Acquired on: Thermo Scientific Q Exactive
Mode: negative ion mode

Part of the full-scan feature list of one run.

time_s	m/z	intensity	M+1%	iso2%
906	121.014	6.2e4	-	-
906	336.899	5.1e4	-	-
906	116.035	5.1e4	-	-
907	100.986	1.2e5	-	-
907	94.951	1.1e5	-	-
907	140.964	8.8e4	-	-
907	130.040	5.0e4	-	-
907	154.940	3.7e4	-	-
909	136.892	3.0e5	-	-
909	208.935	2.4e5	-	-
909	135.895	1.1e5	-	-
909	116.973	8.8e4	-	-
909	210.932	8.1e4	-	-
911	121.014	6.4e4	-	-
912	94.951	1.1e5	-	-
912	95.010	6.6e4	-	-
912	141.070	5.4e4	-	-
914	95.010	1.1e5	-	-
914	254.961	5.5e4	-	-
914	130.135	5.1e4	-	-
914	176.984	1.2e5	-	-
915	116.035	5.3e4	-	-
916	140.963	8.0e4	-	-
917	204.971	2.2e5	-	-
918	116.035	4.2e4	-	-
924	140.964	8.8e4	-	-
925	145.971	5.0e4	-	-
927	156.999	1.0e5	-	-
928	95.010	1.0e5	-	-
928	121.014	5.9e4	-	-
929	188.939	9.5e4	-	-
930	94.951	8.7e4	-	-
931	101.981	8.6e4	-	-
931	156.999	9.9e4	-	-
932	95.010	9.7e4	-	-
933	162.960	1.8e5	-	-
934	228.932	1.1e5	-	-
936	181.010	3.3e5	-	-
936	140.963	9.5e4	-	-
936	130.040	4.8e4	-	-
936	207.945	3.9e4	-	-
938	130.135	4.4e4	-	-
939	114.936	7.0e4	-	-
940	156.999	8.3e4	-	-
941	143.991	1.5e5	-	-
942	270.943	7.9e4	-	-
943	141.070	9.8e4	-	-
944	156.999	8.9e4	-	-
944	223.020	1.3e5	-	-
944	246.981	1.3e5	-	-
946	286.974	5.4e4	-	-
948	140.964	9.4e4	-	-
948	123.989	4.6e4	-	-
949	130.040	5.3e4	-	-
950	116.035	5.9e4	-	-
952	140.964	8.3e4	-	-
952	94.951	8.1e4	-	-
953	96.939	5.4e4	-	-
953	313.931	1.4e5	-	-
954	247.990	4.3e4	-	-
954	141.071	8.4e4	-	-
955	282.958	8.8e4	-	-
955	237.950	7.2e4	-	-
955	278.932	5.3e4	-	-
956	121.014	4.8e4	-	-
958	96.976	1.0e5	-	-
959	130.135	5.1e4	-	-
959	260.976	9.8e4	-	-
959	200.955	5.0e4	-	-
960	161.914	6.7e4	-	-
960	116.035	5.6e4	-	-
961	133.014	1.1e5	-	-
961	147.030	4.1e4	-	-
961	98.972	9.8e4	-	-
961	111.009	7.1e4	-	-
961	260.893	4.7e4	-	-
962	222.135	4.2e5	9	-
963	181.947	8.3e4	-	-
963	78.937	4.8e4	-	-
963	130.041	4.2e4	-	-
965	96.939	1.5e5	-	-
967	88.988	7.9e4	-	-
967	238.911	4.1e4	-	-
968	95.011	4.9e4	-	-
968	78.982	4.4e4	-	-
968	141.071	3.8e4	-	-
969	122.025	4.3e4	-	-
969	140.963	6.5e4	-	-
970	96.939	2.6e5	-	-
970	130.040	5.0e4	-	-
970	156.999	9.1e4	-	-
970	221.067	3.9e4	-	-
972	396.854	4.9e4	-	-
972	434.865	4.9e4	-	-
973	97.000	2.4e5	-	-
973	78.981	8.4e4	-	-
973	314.906	1.5e5	-	-
974	216.929	4.3e5	-	-
974	198.918	1.1e5	-	-
974	298.932	7.3e4	-	-
